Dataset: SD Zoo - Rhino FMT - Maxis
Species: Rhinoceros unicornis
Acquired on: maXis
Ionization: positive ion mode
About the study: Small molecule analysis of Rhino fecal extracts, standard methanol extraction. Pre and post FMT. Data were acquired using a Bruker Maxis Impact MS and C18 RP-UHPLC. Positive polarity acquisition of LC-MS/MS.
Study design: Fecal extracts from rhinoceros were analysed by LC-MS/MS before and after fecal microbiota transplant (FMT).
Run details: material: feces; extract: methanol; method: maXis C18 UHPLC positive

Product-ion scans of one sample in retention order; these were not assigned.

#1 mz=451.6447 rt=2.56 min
97.0295=14.2
130.0503=2.9
132.0566=2.6
150.0565=3.5
159.0651=2.8
168.0651=7.2
177.0777=3.3
187.0612=3.4
196.0592=7.7
204.0884=100.0
205.0902=16.6
210.0172=2.6
214.0708=3.2
224.0542=2.1
242.0673=3.2

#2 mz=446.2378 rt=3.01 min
81.0712=4.5
84.0827=5.2
86.0958=4.2
102.0922=100.0
103.0975=3.5
123.1182=23.0
124.1203=9.7
130.0671=3.4
131.0015=3.5
145.0490=18.6
146.0540=5.2
184.1692=8.7
247.0732=3.7
446.2387=48.4

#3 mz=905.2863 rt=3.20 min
497.1131=4.7
903.2586=17.4
905.2861=100.0

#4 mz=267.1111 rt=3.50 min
107.0497=19.3
117.0702=2.1
119.0459=4.2
145.0652=15.9
147.0427=3.5
155.0603=3.1
173.0599=5.2
180.0447=2.1
189.0704=3.2
190.0774=2.7
191.0858=16.3
194.0728=2.6
195.0809=3.0
201.0727=3.1
205.0670=2.4
206.0713=2.7
209.1027=2.2
218.0730=4.5
219.0808=19.8
220.0839=5.3
221.0964=5.2
231.0758=2.1
235.0769=4.8
237.0912=9.4
245.0708=3.7
247.0746=100.0
248.0810=23.8
249.0841=5.8
250.0644=2.3
265.0857=9.8

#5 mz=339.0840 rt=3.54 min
107.0509=6.9
124.0756=22.3
136.0758=43.1
145.0608=8.3
164.0710=100.0
165.0752=12.8
166.0853=5.8
167.0869=7.3
168.0825=6.5
173.1313=8.3
182.0794=6.7
189.0507=5.4
193.0821=6.5
194.0883=8.0
209.0782=10.4
219.1525=6.2
221.0960=6.8
229.0840=6.7
235.1001=5.4
237.0867=6.5
259.1435=6.8
276.1670=5.6
279.1191=8.1
303.0853=8.3
304.1956=7.8
321.1712=6.4
337.1639=10.0
337.2133=6.3

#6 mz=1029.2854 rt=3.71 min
343.0866=2.9
369.0656=30.6
370.0690=6.4
387.0758=94.1
388.0793=18.7
389.0821=4.0
699.1740=100.0
700.1791=40.1
701.1798=10.9
702.1847=2.7

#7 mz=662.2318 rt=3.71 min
249.0918=7.2
253.0863=2.3
267.1017=20.4
268.1046=3.5
277.0870=2.1
285.1131=2.7
295.0968=100.0
296.1002=19.6
297.1030=2.5
313.1076=10.4
314.1113=2.1

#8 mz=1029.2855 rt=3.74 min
343.0876=3.2
353.1002=2.8
355.1236=2.2
369.0648=39.7
370.0690=8.2
371.0704=2.0
375.0794=4.1
387.0082=2.8
387.0757=100.0
388.0811=20.1
389.0812=3.5
391.0585=2.7
655.1898=2.8
699.1729=89.6
700.1768=35.5
701.1805=12.6

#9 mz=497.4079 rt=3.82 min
93.0711=4.9
114.0868=8.7
115.0948=7.8
121.0866=4.9
135.1175=4.8
141.0915=5.3
149.1001=4.7
187.0749=5.2
191.0657=4.7
199.1841=10.5
237.1063=5.4
242.1140=5.3
265.1078=5.9
303.1394=6.2
311.0993=4.7
327.0967=5.4
437.1790=4.7
438.3725=5.7
440.3589=5.6
452.2901=4.8
495.2304=5.1
495.2895=8.3
497.4073=100.0

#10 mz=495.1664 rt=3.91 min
119.0500=8.5
146.0699=4.9
179.1006=4.9
187.0283=5.8
213.0899=8.2
225.0450=5.8
237.1099=5.2
241.0754=7.9
257.0779=4.9
259.0853=15.6
263.1326=6.0
265.0901=5.0
277.0962=14.4
281.1499=4.9
289.0750=9.1
293.1305=5.2
295.1125=6.9
297.0452=5.2
315.0483=5.4
316.0534=5.2
333.0620=12.1
334.0763=7.3
371.1257=5.3
381.1067=7.0
385.0496=6.8
395.1276=17.9
405.1168=6.7
413.1419=22.4
414.1441=5.4
423.1221=100.0
424.1292=19.4
438.3560=5.2
441.1256=9.1
492.3046=7.1
493.2186=5.2
493.2906=12.3

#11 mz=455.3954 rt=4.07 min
114.0901=11.0
125.0224=6.2
125.0977=8.0
127.0503=11.7
143.0498=5.0
146.0933=41.1
147.1189=5.3
149.0975=6.6
153.0909=6.1
164.1086=4.8
169.0834=6.6
177.0536=4.8
199.1799=30.8
211.0959=4.8
212.1640=6.0
216.2099=8.6
293.1472=5.2
347.2585=5.1
361.1049=5.6
389.2439=5.4
390.2365=5.1
396.3638=7.5
397.3425=6.8
397.3725=5.1
435.2418=6.9
436.1935=5.6
438.3011=4.8
440.2643=5.1
453.2551=22.2
455.3940=100.0

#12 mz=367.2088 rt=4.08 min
84.0827=4.7
123.0807=5.9
133.0997=4.8
139.0072=4.8
148.0763=5.7
209.0758=5.1
255.0712=6.8
321.0694=4.5
349.1979=5.5
365.1906=12.4
367.2086=100.0

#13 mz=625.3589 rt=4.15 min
393.9708=2.1
415.9748=2.1
455.9878=2.3
468.2493=3.9
475.9953=2.7
477.9897=4.2
540.0065=13.4
541.0084=2.6
558.0182=4.2
593.3323=3.5
622.0294=100.0
623.0320=24.7

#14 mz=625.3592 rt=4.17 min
393.9683=2.9
413.9765=2.5
455.9884=2.3
468.2492=3.5
475.9946=3.2
477.9908=4.1
540.0048=11.4
541.0106=2.6
558.0145=3.9
593.3323=2.2
622.0287=100.0
623.0326=25.6

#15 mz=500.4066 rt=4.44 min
95.0871=5.9
109.0624=4.4
114.0893=9.7
120.0825=5.0
123.0802=7.0
125.0976=6.4
139.1199=4.6
161.0920=5.9
165.0907=4.5
175.0808=4.3
179.0688=6.1
181.0854=9.0
193.0848=5.6
199.1801=14.2
237.1084=9.0
242.0809=4.3
257.0831=5.9
258.2195=8.5
283.1176=5.9
305.1472=4.4
313.1240=6.0
325.1658=5.7
349.0680=5.3
369.1862=4.8
424.3673=7.3
441.3702=4.4
442.3690=4.3
482.3981=13.8
497.2739=9.5
498.3033=6.0
500.4059=100.0

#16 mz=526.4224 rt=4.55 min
72.0833=3.2
114.0910=12.2
123.0404=4.4
138.0642=3.1
140.1440=5.8
145.0998=2.5
149.0952=4.6
173.1352=2.2
181.0831=4.3
193.0822=2.3
199.1821=15.8
209.0785=3.0
223.0903=3.2
235.1265=2.3
237.1130=4.6
243.1488=2.2
249.1027=2.1
251.0984=2.3
254.1311=2.4
257.0757=2.3
257.1547=2.4
267.1284=3.1
315.0508=6.6
331.0826=77.0
332.0847=11.7
333.0856=2.8
341.1078=2.4
345.0909=2.2
383.1818=2.4
465.3727=5.2
466.4006=2.3
467.3848=5.5
468.3900=2.7
523.2936=2.2
524.4051=29.5
526.4218=100.0

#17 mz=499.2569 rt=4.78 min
91.0552=22.6
109.0639=14.7
123.0418=23.5
127.0441=16.1
135.1109=18.2
137.0572=17.6
170.1296=15.2
209.0802=39.3
221.0832=16.0
223.1313=14.3
231.0943=16.9
237.1037=16.1
239.1312=19.3
251.0923=19.4
255.1193=20.7
263.1726=14.9
269.1045=55.4
287.1163=95.4
288.1206=17.6
305.0758=17.4
305.1284=100.0
306.1289=16.7
307.1445=20.2
323.1359=29.9
349.1653=16.0
367.1712=20.9
386.2651=33.6
404.2820=29.9
497.2438=16.7
497.2803=33.4

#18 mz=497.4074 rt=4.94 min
95.0513=3.9
114.1030=6.8
123.0424=5.8
135.1161=4.5
137.0589=3.9
139.0767=3.0
139.1137=3.7
153.0479=5.1
163.0802=3.7
165.0526=3.5
175.1129=3.2
181.0839=3.9
193.0838=4.5
195.0995=5.9
235.1266=3.3
237.1091=7.9
250.1776=3.9
275.2361=5.2
287.0538=3.3
292.2653=4.3
293.2503=5.4
295.1469=4.1
309.1636=3.2
357.1645=3.1
364.3208=3.8
387.2036=3.2
406.3403=6.8
407.3435=3.3
409.2507=3.2
410.3269=15.6
434.3363=11.1
435.2402=4.8
480.3839=3.0
495.1322=3.3
495.2632=6.5
497.4063=100.0

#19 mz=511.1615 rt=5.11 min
117.0691=3.4
121.0628=3.0
123.0430=6.4
137.0598=20.9
139.0067=4.6
139.0349=2.8
163.0721=2.9
191.0677=3.0
195.1026=3.9
209.0784=4.3
211.0948=3.7
223.0972=3.3
251.1225=3.0
259.2083=4.7
279.1192=5.3
293.1219=4.1
315.0424=7.5
316.0601=6.5
331.0810=100.0
332.0840=35.4
351.2176=3.4
357.2093=3.4
447.2769=3.0
452.2580=2.9
508.3165=3.6
509.2712=3.2
509.3037=7.9
511.1597=5.7

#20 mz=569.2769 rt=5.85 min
121.0635=2.2
122.0613=3.0
123.0403=2.9
137.0595=2.5
153.0544=2.9
175.0298=2.1
179.0654=4.2
188.0932=2.7
193.0842=4.1
195.1003=2.3
197.0778=3.4
209.0779=4.6
221.1158=3.2
251.1272=2.8
253.1064=2.7
255.1212=2.5
267.1231=2.6
275.7252=2.3
279.1227=2.4
299.2613=2.9
309.1428=2.0
311.1516=2.9
325.1574=2.9
488.2749=4.0
495.2650=2.6
523.2316=2.3
567.2610=11.4
567.3152=3.3
567.3653=2.3
569.2747=100.0

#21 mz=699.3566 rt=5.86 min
123.0442=6.3
175.0368=3.4
179.0723=3.2
193.0839=5.4
195.0972=3.9
197.0757=3.8
209.0767=4.2
221.1127=3.5
223.0908=3.1
267.1194=3.4
281.1378=4.0
351.2000=3.3
369.1952=3.0
437.1873=4.0
537.3090=6.8
538.3102=3.7
697.3500=5.0
699.3571=100.0

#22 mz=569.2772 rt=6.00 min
123.0427=6.3
123.0869=2.8
165.0573=2.5
181.0839=7.4
187.1466=2.4
197.0748=2.4
237.1075=3.3
249.1098=3.7
271.1140=2.5
293.1509=3.9
299.2552=7.0
307.1492=3.0
311.1402=4.2
319.1191=2.6
339.1779=3.0
369.1920=2.9
509.2563=4.5
510.2507=3.0
537.2456=2.9
539.2617=3.2
542.2841=3.0
552.2766=2.5
567.2155=3.2
567.2605=15.8
567.3582=5.4
569.2761=100.0

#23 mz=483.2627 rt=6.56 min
83.0885=3.2
95.0853=2.9
97.1001=3.3
109.0648=2.9
109.1010=5.7
121.1039=3.8
135.1176=4.9
149.0113=3.0
179.0706=3.1
181.0807=3.4
195.0994=4.0
209.0764=3.0
221.1147=4.0
237.0749=3.0
237.1105=6.2
237.2220=4.2
277.1351=3.4
295.1527=5.0
307.1484=4.5
308.2990=6.6
311.2596=100.0
312.2621=21.5
313.2729=30.0
314.2845=3.1
339.2888=7.5
369.1880=3.2
481.2389=5.0
481.3315=4.2

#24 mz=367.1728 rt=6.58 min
121.0649=5.1
123.0832=4.0
151.0775=3.6
159.0072=3.9
163.0717=4.1
179.0650=7.5
193.0788=4.0
209.0761=3.8
237.1089=10.0
241.1163=4.1
337.0772=11.6
347.2548=13.2
352.0889=5.7
365.1369=5.0
365.1984=5.0
365.2706=100.0
367.1754=5.7

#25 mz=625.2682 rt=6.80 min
393.9711=3.6
413.9771=2.8
455.9904=3.2
475.9944=3.5
477.9898=5.3
540.0074=11.9
541.0091=2.8
558.0160=5.4
622.0286=100.0
623.0326=26.1
625.2646=2.3

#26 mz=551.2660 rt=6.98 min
123.0425=3.8
137.0592=1.7
139.1145=1.7
247.0956=1.8
249.0696=1.7
251.1264=3.6
271.1208=2.5
293.1403=1.8
295.1497=3.3
335.1781=2.5
407.1665=1.8
421.2044=2.2
453.2603=3.7
465.2297=2.9
479.2174=1.8
479.2786=6.2
491.3448=2.2
493.1971=1.8
493.2364=3.2
508.2475=2.4
509.2617=5.3
510.2630=2.2
521.2608=3.5
522.2266=22.8
523.2307=13.1
524.2385=4.0
525.2892=3.8
534.2599=3.1
535.2735=3.5
549.3577=2.7
551.2666=100.0

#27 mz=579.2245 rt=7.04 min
123.0406=7.3
155.1078=5.6
197.0755=10.8
253.0850=4.2
297.1199=3.9
519.2078=7.0
520.1994=7.9
533.2253=4.3
534.2227=4.6
551.2332=7.9
579.2252=100.0

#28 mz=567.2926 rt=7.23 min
123.0418=5.4
137.0620=1.5
149.0561=1.4
179.0674=3.0
179.1031=1.6
193.0846=2.8
197.0768=2.9
209.0760=1.8
221.1147=2.5
231.0564=1.5
235.1281=1.9
237.1096=3.7
251.1271=1.7
267.1142=2.8
269.1396=2.2
293.1403=2.4
311.1295=1.6
321.2333=2.8
322.2468=1.7
325.2044=1.4
343.2300=1.8
355.2171=2.0
373.2226=1.6
435.2379=1.4
491.2493=1.8
495.2692=2.0
507.2766=1.5
508.2957=2.5
521.2545=1.8
523.2732=9.0
524.2693=4.6
538.2536=2.0
539.2549=2.0
565.2437=22.4
565.3568=1.9
567.2972=100.0

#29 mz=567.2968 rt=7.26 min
123.0436=6.2
179.1036=5.4
193.0835=4.8
209.0847=4.5
237.1114=7.3
265.1437=3.9
267.1233=11.0
271.1217=4.4
283.1171=3.8
295.1533=6.6
309.1324=4.4
321.2404=8.4
323.1406=4.3
325.1590=5.0
325.1985=3.9
355.2179=5.7
523.3450=3.9
524.2788=6.8
539.2806=3.7
549.2421=4.0
550.4114=4.0
565.2459=38.0
567.2986=100.0

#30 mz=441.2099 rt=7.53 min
99.0427=23.1
121.1027=31.9
123.0424=98.7
136.0496=20.4
137.0557=51.8
179.0684=48.8
181.0841=46.1
189.1662=64.1
191.1789=31.1
193.0849=38.9
195.0984=82.3
203.1800=25.5
235.1299=21.4
237.1108=100.0
251.1242=83.1
253.1115=21.2
255.1186=57.4
267.1167=42.6
295.1547=46.4
311.1516=39.4
438.3208=22.3
439.2301=36.5

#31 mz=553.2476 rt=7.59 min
123.0435=3.8
237.1105=4.9
422.2462=2.4
477.2725=2.2
478.2384=15.9
479.2365=6.6
481.2639=5.3
491.2441=2.8
509.2577=13.8
510.2554=4.7
523.2686=5.7
524.2537=2.8
525.2465=10.5
526.2549=2.4
535.2346=2.8
536.2448=2.7
551.2666=100.0
553.2482=39.4

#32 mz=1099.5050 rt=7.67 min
549.2502=63.8
550.2530=26.5
551.2648=100.0
552.2690=39.5
553.2755=13.3

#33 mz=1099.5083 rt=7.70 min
123.0418=2.1
193.0915=2.9
245.0784=2.3
549.2505=87.9
550.2529=32.3
551.2673=100.0
552.2700=29.6
553.2786=8.7
554.2855=3.6

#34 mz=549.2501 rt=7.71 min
123.0414=1.2
193.0828=1.3
195.0934=1.4
223.0909=1.2
419.1938=1.2
420.2290=1.4
421.2360=4.6
422.2448=2.1
423.2547=2.8
433.2032=3.5
434.2050=2.4
447.2260=2.9
448.2165=1.3
449.2380=4.0
450.2362=1.7
461.1936=4.1
463.2094=2.2
463.2490=1.9
477.2260=2.2
477.2715=1.2
478.2352=9.8
479.2360=3.1
493.2582=7.5
494.2263=1.5
494.2648=3.4
495.2814=5.4
521.1735=1.6
521.2539=33.2
522.2555=13.7
523.2688=26.7
524.2761=8.7
531.2343=2.3
533.2575=2.9
534.2647=1.7
536.2462=1.2
549.2511=100.0

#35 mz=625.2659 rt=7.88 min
289.9449=2.1
331.9552=3.0
393.9722=3.9
413.9789=2.2
451.2119=3.3
455.9862=3.3
465.2282=3.0
466.2405=3.4
467.2426=2.6
475.9956=3.0
477.9909=5.5
492.2159=2.1
493.2654=2.8
495.2801=2.2
503.2480=2.5
521.2538=4.4
522.2593=2.3
523.2688=3.0
538.2592=14.6
539.2608=5.8
540.0078=15.0
540.2745=8.3
541.0120=2.7
541.2800=2.3
558.0159=5.8
565.2446=9.5
566.2511=6.8
567.2598=8.4
568.2654=4.0
581.2785=3.2
583.2939=2.5
607.2520=2.0
622.0292=100.0
623.0297=27.4
625.2665=21.1

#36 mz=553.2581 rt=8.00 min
121.0636=4.1
123.0413=2.7
123.0813=3.6
163.0777=3.9
179.1077=3.3
180.1132=5.6
181.0859=4.0
209.0706=3.0
221.1149=3.4
223.0943=3.7
235.1318=3.6
237.1100=6.0
251.1219=4.1
253.1038=2.7
267.1190=3.2
279.1181=3.2
295.1508=4.9
311.1430=7.1
323.1479=3.0
324.1472=3.8
365.1952=3.3
478.2452=4.1
497.2605=2.8
523.2773=3.0
551.2650=26.4
551.3573=6.5
551.6264=3.2
553.2566=100.0

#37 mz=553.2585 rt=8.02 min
123.0408=11.7
123.0817=4.8
137.0575=9.4
179.0683=5.5
181.0847=9.4
195.0958=4.8
197.0774=5.1
209.0793=3.8
211.0941=3.8
235.1358=5.7
237.1129=11.4
249.1089=7.0
251.0940=3.5
251.1279=7.2
253.1023=4.6
263.1264=3.9
267.1244=3.8
279.1217=6.3
295.1531=4.6
297.1301=3.4
307.1225=4.3
309.1286=7.3
323.1447=3.9
365.1932=4.7
419.1851=7.4
420.1854=6.1
463.2274=3.5
479.2400=3.5
523.2636=4.7
551.2645=28.4
553.2565=100.0

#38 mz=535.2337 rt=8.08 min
119.0864=5.0
121.0635=3.5
123.0426=4.8
137.0593=11.8
149.0976=3.8
179.0690=6.3
181.0807=4.9
197.0783=8.1
209.0786=6.3
251.1297=4.1
277.1425=3.5
291.1198=5.5
307.1264=5.3
363.2901=4.2
463.2545=10.8
464.2429=4.6
475.2126=7.5
477.2254=4.3
479.2392=3.5
480.2398=4.7
489.2225=7.5
490.2403=6.6
507.2411=4.0
508.2434=3.9
532.3810=3.5
533.2502=3.9
533.3569=4.3
535.2302=100.0

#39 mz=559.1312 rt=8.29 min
123.0419=9.4
137.0577=4.4
138.0659=4.0
139.0747=3.3
151.0740=5.3
155.0674=3.3
179.0693=5.6
181.0835=13.1
183.0635=9.2
195.0989=11.7
197.0766=4.5
198.0785=3.3
209.0791=6.2
211.0938=9.7
221.1143=4.1
223.0925=5.4
225.0442=3.6
237.1075=15.1
238.1101=3.4
239.1200=3.3
249.1093=5.4
255.1196=10.3
295.1502=7.6
301.0581=3.9
301.2079=6.5
309.1666=5.0
311.1467=6.2
337.1591=4.3
369.1872=4.1
427.2315=4.7
513.2531=4.2
514.2757=3.5
515.2844=3.6
539.2340=3.6
557.2485=28.9
559.1313=100.0

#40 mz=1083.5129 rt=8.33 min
181.0849=2.3
535.2703=100.0
536.2746=37.3
537.2837=42.5
538.2902=12.4
539.2848=2.7
549.2491=4.8
579.2408=2.5
581.2546=5.4
